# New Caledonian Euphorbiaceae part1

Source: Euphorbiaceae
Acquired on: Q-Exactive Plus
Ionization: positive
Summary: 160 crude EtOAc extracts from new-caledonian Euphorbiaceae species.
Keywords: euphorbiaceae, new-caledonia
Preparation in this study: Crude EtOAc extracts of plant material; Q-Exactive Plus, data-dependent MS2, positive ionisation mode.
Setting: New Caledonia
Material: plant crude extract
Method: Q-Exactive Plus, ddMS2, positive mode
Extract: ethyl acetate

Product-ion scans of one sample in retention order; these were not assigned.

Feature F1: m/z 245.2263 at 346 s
(161.1323 100) (245.2263 99) (133.1011 84) (121.1012 60) (119.0857 56)
(81.0703 56) (147.1168 56) (95.0858 53) (175.1481 49) (93.0701 46)
(107.0858 36) (67.0548 35) (163.1480 35) (91.0546 34)

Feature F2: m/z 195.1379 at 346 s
(81.0703 100) (67.0548 67) (93.0702 65) (95.0858 57) (135.1167 53)
(81.0339 40) (79.0547 36) (133.1010 32) (107.0857 30) (149.1323 27)
(159.1165 26) (91.0545 22) (83.0495 21) (195.1373 20)

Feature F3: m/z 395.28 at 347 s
(98.0967 100) (311.1169 50) (310.1434 32) (230.0809 25) (256.0963 19)
(182.1541 18) (365.1983 18) (350.1744 17) (336.1597 16) (322.1437 13)
(308.1278 13) (231.0893 10) (296.1283 9) (395.2779 8)

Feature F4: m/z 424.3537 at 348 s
(72.0562 100) (84.0812 92) (126.1027 80) (424.3529 76) (162.1237 36)
(64.0159 31) (81.0703 31) (95.0859 29) (144.1130 28) (67.0549 22)
(127.0866 21) (109.1014 18) (406.3427 17) (102.0915 16)

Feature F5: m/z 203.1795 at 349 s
(147.1167 100) (203.1793 97) (105.0701 80) (133.1011 64) (109.1014 54)
(95.0858 51) (119.0857 46) (161.1322 38) (107.0856 29) (121.1012 27)
(81.0702 27) (175.1474 22) (69.0705 16) (91.0546 15)

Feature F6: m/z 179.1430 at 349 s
(81.0703 100) (95.0858 88) (67.0548 78) (179.1429 73) (79.0547 57)
(91.0546 45) (93.0702 44) (119.0856 42) (97.0651 41) (83.0496 35)
(133.1011 29) (105.0701 27) (161.1323 27) (55.0549 22)

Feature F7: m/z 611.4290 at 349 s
(317.2092 100) (335.2069 83) (353.2180 15) (336.2090 12) (318.2110 8)

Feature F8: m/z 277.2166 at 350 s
(93.0703 100) (135.1168 83) (107.0858 74) (121.1013 63) (81.0704 58)
(79.0547 50) (95.0859 42) (71.0861 36) (67.0549 34) (277.2159 28)
(149.1325 26) (69.0705 22) (105.0701 19) (119.0857 18)

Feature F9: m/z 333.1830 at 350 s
(283.1140 100) (205.0891 95) (237.0801 91) (253.1116 83) (227.0535 80)
(95.0494 66) (195.0621 60)

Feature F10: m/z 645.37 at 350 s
(351.1466 100) (237.0782 48) (189.0056 39) (255.0889 36) (349.1459 33)
(253.0731 28) (185.0108 24) (203.0212 20) (350.1492 20) (174.9899 19)
(229.0369 17) (211.0264 16) (199.0263 16) (243.0891 15)

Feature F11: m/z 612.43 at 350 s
(317.2083 100) (335.2064 93) (336.2086 43) (318.2129 28) (353.2164 16)
(337.2010 12) (354.2189 8)

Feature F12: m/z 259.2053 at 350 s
(189.1271 100) (259.2054 44) (105.0701 40) (161.1324 28) (147.1166 24)
(117.0700 24) (143.0854 23) (145.1010 23) (131.0855 23) (133.1010 20)
(133.0647 20) (119.0856 19) (129.0697 18) (55.0549 18)

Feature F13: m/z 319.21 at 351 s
(107.0859 100) (60.0452 81) (95.0860 73) (85.0655 72) (67.0550 63)
(109.1012 62) (165.0363 61) (225.2167 57) (53.0106 55) (56.9080 54)

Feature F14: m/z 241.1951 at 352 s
(241.1951 100) (173.1325 59) (185.1325 56) (199.1481 53) (171.1168 33)
(131.0856 27) (143.0855 26) (117.0701 25) (129.0700 24) (147.1169 14)
(157.1013 12) (161.1326 10) (57.0706 9) (69.0705 9)

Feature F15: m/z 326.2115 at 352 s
(182.0964 100) (183.1042 64) (294.1850 47) (326.2113 43) (196.1119 26)
(184.1117 24) (170.0966 14) (106.0655 10) (168.0804 9) (197.1193 7)
(81.0705 6) (210.1276 6) (105.0701 6) (130.0649 6)

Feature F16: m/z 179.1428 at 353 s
(81.0704 100) (95.0859 92) (179.1429 84) (67.0548 82) (79.0547 59)
(93.0702 50) (91.0546 48) (83.0496 44) (119.0856 44) (97.0651 43)
(133.1012 35) (105.0701 35) (161.1323 34) (83.0860 28)

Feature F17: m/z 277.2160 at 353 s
(93.0703 100) (107.0858 60) (79.0548 45) (81.0704 40) (135.1169 37)
(121.1014 33) (95.0859 27) (67.0549 25) (149.1324 23) (69.0705 20)
(105.0702 18) (277.2157 17) (55.0550 16) (119.0857 16)

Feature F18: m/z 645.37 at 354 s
(351.1463 100) (237.0781 43) (189.0058 38) (255.0891 33) (185.0108 28)
(253.0735 26) (199.0260 24) (174.9901 24) (203.0214 23) (349.1453 21)
(229.0366 20) (211.0267 19) (350.1500 17) (225.0420 15)

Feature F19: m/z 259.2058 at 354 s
(105.0702 100) (161.1324 86) (147.1168 70) (143.0856 61) (173.1326 51)
(189.1275 43) (259.2055 42) (199.1482 41) (185.1324 40) (131.0856 37)
(117.0701 36) (241.1952 31) (145.1011 26) (129.0699 26)

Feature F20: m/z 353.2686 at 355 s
(95.0859 100) (183.1379 91) (81.0704 85) (71.0861 69) (57.0706 63)
(169.1587 57) (109.1014 48) (67.0548 46) (57.0342 40) (69.0705 32)
(121.1013 26) (93.0702 22) (141.1275 20) (83.0860 19)

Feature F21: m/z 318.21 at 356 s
(318.2112 100) (75.0753 5) (299.9108 5) (50.9183 5) (286.7836 5)
(237.7444 4)

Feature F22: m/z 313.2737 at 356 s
(57.0706 100) (71.0861 73) (85.1016 47) (95.0859 36) (57.0342 32)
(83.0860 22) (81.0703 22) (69.0705 18) (109.1014 17) (67.0548 15)
(313.2733 12) (55.0549 11) (97.1015 10) (89.0602 7)

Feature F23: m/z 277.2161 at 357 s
(93.0703 100) (81.0704 90) (81.0340 81) (67.0548 77) (95.0495 70)
(69.0705 69) (107.0858 62) (79.0548 61) (277.2159 49) (95.0858 47)
(151.1117 41) (133.1011 40) (105.0702 38) (109.1014 35)

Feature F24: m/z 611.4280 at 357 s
(335.2070 100) (317.2091 94) (353.2171 30) (336.2104 13) (318.2103 8)
(354.2220 4)

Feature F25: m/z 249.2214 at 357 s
(81.0340 100) (81.0704 85) (69.0705 83) (95.0496 74) (151.1118 69)
(67.0549 68) (249.2212 46) (55.0550 45) (95.0860 43) (93.0704 37)
(83.0497 36) (133.1015 33) (79.0549 32) (109.1015 28)

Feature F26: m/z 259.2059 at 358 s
(259.2053 100) (105.0701 44) (161.1323 43) (241.1946 41) (147.1166 38)
(171.1166 35) (133.1010 31) (119.0856 30) (157.1010 29) (185.1322 28)
(131.0854 27) (93.0702 26) (95.0858 25) (81.0702 24)

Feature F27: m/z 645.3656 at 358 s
(351.1459 100) (189.0053 63) (309.0991 58) (369.1567 56) (199.0260 54)
(295.0834 40) (174.9896 35) (181.0517 34) (201.0419 31) (297.0988 24)
(296.0911 23) (185.0103 21) (273.0632 19) (170.9945 19)

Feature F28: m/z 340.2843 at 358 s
(69.0705 100) (83.0860 82) (97.1015 67) (81.0704 64) (95.0857 57)
(55.0550 46) (109.1013 39) (67.0549 39) (57.0706 34) (107.0858 30)
(133.1010 28) (93.0702 22) (71.0861 22) (111.1168 22)

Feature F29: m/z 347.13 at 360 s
(329.1171 100) (298.0987 79) (314.0936 58) (174.0675 57) (173.0598 22)
(332.1028 20) (145.0648 19) (331.0964 14) (330.1202 9) (347.1252 8)
(299.1036 8) (301.1212 7) (315.0981 6) (299.0694 6)

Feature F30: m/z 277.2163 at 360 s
(93.0702 100) (81.0704 80) (107.0858 67) (67.0548 58) (79.0547 56)
(69.0705 51) (95.0859 44) (81.0340 42) (105.0702 38) (95.0495 36)
(121.1014 33) (277.2156 32) (133.1012 30) (135.1168 29)

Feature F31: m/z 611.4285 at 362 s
(317.2090 100) (335.2067 84) (353.2174 23) (351.1848 19) (336.2098 13)
(318.2099 7) (333.1738 6)

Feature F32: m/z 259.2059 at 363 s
(161.1325 100) (105.0702 95) (147.1169 76) (259.2057 73) (143.0856 62)
(173.1326 59) (199.1482 53) (185.1326 49) (241.1950 44) (131.0856 42)
(117.0702 35) (171.1169 34) (129.0700 28) (119.0858 27)

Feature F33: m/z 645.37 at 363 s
(351.1469 100) (189.0058 65) (309.0996 61) (199.0264 50) (295.0840 43)
(369.1577 38) (181.0522 35) (174.9901 29) (201.0422 29) (185.0108 26)
(273.0633 25) (297.0994 23) (296.0916 23) (203.0215 22)

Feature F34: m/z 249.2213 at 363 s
(95.0496 100) (69.0706 97) (81.0341 97) (81.0704 90) (151.1118 77)
(67.0549 72) (249.2215 55) (95.0860 55) (55.0550 47) (133.1013 45)
(93.0704 45) (79.0548 43) (107.0859 42) (109.1015 37)

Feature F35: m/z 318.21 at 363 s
(318.2116 100) (128.1205 10) (69.9126 9) (227.8798 9)

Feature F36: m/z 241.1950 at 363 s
(241.1951 100) (185.1325 53) (199.1482 46) (173.1325 44) (171.1168 34)
(143.0856 27) (129.0700 24) (131.0857 22) (117.0701 20) (157.1013 16)
(147.1168 10) (161.1325 10) (71.0861 8) (57.0706 8)

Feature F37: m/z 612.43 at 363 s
(317.2087 100) (335.2064 93) (336.2091 43) (318.2131 29) (353.2174 29)
(354.2202 11) (337.2054 11) (351.1838 4)

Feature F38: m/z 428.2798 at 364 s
(121.0650 100) (309.2789 49) (71.0861 42) (312.1959 36) (258.1850 28)
(97.1016 21) (99.0808 19) (125.0962 18) (330.2063 16) (192.1381 15)
(410.2693 11) (200.1067 10) (55.0550 10) (83.0860 9)

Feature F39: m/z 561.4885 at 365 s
(95.0860 100) (81.0704 93) (67.0549 62) (109.1015 57) (69.0705 39)
(83.0861 38) (97.1016 27) (121.1014 26) (123.1170 25) (135.1169 20)
(57.0706 19) (93.0703 18) (55.0549 18) (107.0858 18)

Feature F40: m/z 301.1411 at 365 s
(301.1406 100) (95.0857 20) (57.0705 16) (81.0702 15) (67.0547 15)
(138.9600 14) (238.0402 13) (216.1988 13)

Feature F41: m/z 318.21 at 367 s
(95.0860 100) (67.0549 98) (81.0704 97) (109.1017 89) (318.2114 79)
(69.0705 36) (60.0450 31) (93.0702 30) (199.1329 28) (57.0705 24)
(160.0514 22) (79.0548 21) (71.0862 21) (83.0861 20)

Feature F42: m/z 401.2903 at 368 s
(57.0707 100) (71.0862 76) (95.0861 59) (283.2634 53) (81.0341 50)
(85.1018 49) (81.0705 38) (85.0290 36) (69.0342 33) (83.0862 29)
(109.1016 27) (109.0288 26) (69.0706 24) (67.0550 20)

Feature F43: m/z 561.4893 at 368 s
(81.0705 100) (95.0860 97) (67.0549 71) (109.1016 55) (83.0860 43)
(69.0705 42) (121.1013 35) (97.1017 34) (123.1170 30) (57.0707 29)
(119.0859 27) (135.1169 27) (93.0706 25) (107.0859 22)

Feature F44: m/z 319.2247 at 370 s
(319.2249 100) (63.9954 80) (166.0626 23) (181.0859 13) (63.9920 12)
(67.0550 6) (163.8613 6) (59.0150 5) (87.8623 5) (57.9506 4)

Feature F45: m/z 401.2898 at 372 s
(97.0289 100) (57.0706 92) (71.0862 80) (95.0860 71) (283.2631 67)
(99.0445 64) (85.1017 51) (81.0704 44) (109.1016 35) (83.0860 31)
(127.0390 25) (69.0705 24) (67.0549 23) (109.0287 22)

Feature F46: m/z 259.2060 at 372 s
(259.2060 100) (159.1170 73) (173.1328 61) (105.0702 56) (185.1322 51)
(161.1326 50) (133.1015 50) (171.1170 44) (147.1173 44) (131.0859 43)
(117.0701 37) (241.1952 37) (119.0857 37) (143.0855 35)

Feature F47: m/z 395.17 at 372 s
(98.0969 100) (311.1174 55) (182.1540 16) (189.0057 16) (185.0108 6)
(203.0215 5) (312.1198 4) (395.1752 4) (69.0705 4) (57.0705 4)

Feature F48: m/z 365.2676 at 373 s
(365.2681 100) (95.0861 94) (81.0705 86) (67.0550 66) (121.1014 53)
(93.0704 51) (91.0548 46) (135.1169 43) (109.1015 42) (107.0860 35)
(79.0548 33) (149.1325 30) (261.2205 29) (69.0705 28)

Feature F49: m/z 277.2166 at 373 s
(93.0703 100) (107.0858 63) (121.1014 60) (79.0548 55) (135.1169 52)
(81.0704 48) (67.0549 41) (95.0860 40) (149.1324 26) (69.0705 25)
(277.2165 23) (109.1016 21) (133.1013 19) (105.0703 19)

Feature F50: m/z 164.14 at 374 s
(164.1434 100) (113.9640 57) (72.9377 16) (131.9744 15) (90.9481 6)
(140.9844 2) (107.0856 2) (81.0705 2)

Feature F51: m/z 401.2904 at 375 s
(57.0706 100) (71.0861 92) (97.0288 89) (95.0860 73) (85.1017 59)
(81.0704 41) (109.1014 38) (83.0860 37) (67.0549 20) (99.0444 19)
(69.0705 19) (97.1016 18) (127.0393 16) (123.1170 15)

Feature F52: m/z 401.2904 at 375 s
(57.0706 100) (71.0861 92) (97.0288 82) (95.0860 65) (85.1017 57)
(81.0704 39) (109.1015 35) (83.0860 34) (283.2631 22) (67.0549 19)
(99.0444 18) (97.1016 18) (69.0706 18) (127.0391 17)

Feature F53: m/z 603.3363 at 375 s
(441.2826 100) (423.2715 33) (203.0526 24) (442.2873 9) (603.3315 7)
(424.2727 4)

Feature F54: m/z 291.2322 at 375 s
(93.0702 100) (135.1168 100) (107.0858 84) (121.1013 67) (149.1325 59)
(81.0703 59) (95.0859 48) (79.0547 48) (67.0548 33) (69.0705 24)
(109.1012 22) (133.1012 21) (147.1169 20) (119.0858 19)

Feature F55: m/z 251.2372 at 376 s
(95.0859 100) (81.0704 61) (109.1014 45) (169.1586 45) (67.0549 39)
(57.0342 36) (57.0706 33) (71.0861 32) (69.0705 27) (83.0860 18)
(97.1015 15) (121.1013 15) (55.0549 14) (93.0703 11)

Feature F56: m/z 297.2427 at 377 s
(183.1381 100) (95.0860 25) (169.1588 23) (81.0704 21) (71.0862 21)
(57.0706 16) (109.1014 15) (67.0550 14) (121.1017 9) (69.0705 9)
(141.1275 7) (57.0343 7) (97.1014 6) (251.2372 6)

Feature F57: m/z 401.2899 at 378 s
(57.0706 100) (71.0862 86) (97.0288 76) (95.0860 70) (85.1017 52)
(81.0705 44) (283.2634 43) (83.0860 39) (109.1015 38) (69.0705 29)
(67.0549 25) (97.1015 23) (99.0445 21) (127.0390 17)

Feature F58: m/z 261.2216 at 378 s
(261.2213 100) (95.0860 77) (93.0703 66) (243.2108 64) (81.0704 60)
(121.1013 59) (107.0858 59) (67.0549 43) (135.1169 40) (79.0547 37)
(131.0857 32) (109.1015 31) (149.0961 30) (149.1324 27)

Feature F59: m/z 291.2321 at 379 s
(93.0703 100) (135.1168 81) (107.0858 78) (121.1014 77) (79.0547 57)
(81.0704 56) (149.1324 49) (95.0859 44) (67.0549 38) (109.1012 24)
(133.1013 21) (119.0858 20) (147.1167 19) (69.0705 18)

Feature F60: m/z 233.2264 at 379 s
(121.1014 100) (135.1169 67) (81.0704 61) (95.0860 58) (67.0549 53)
(93.0703 41) (107.0859 33) (233.2263 30) (149.1325 26) (79.0548 22)
(109.1015 20) (83.0860 13) (69.0706 13) (151.1481 11)
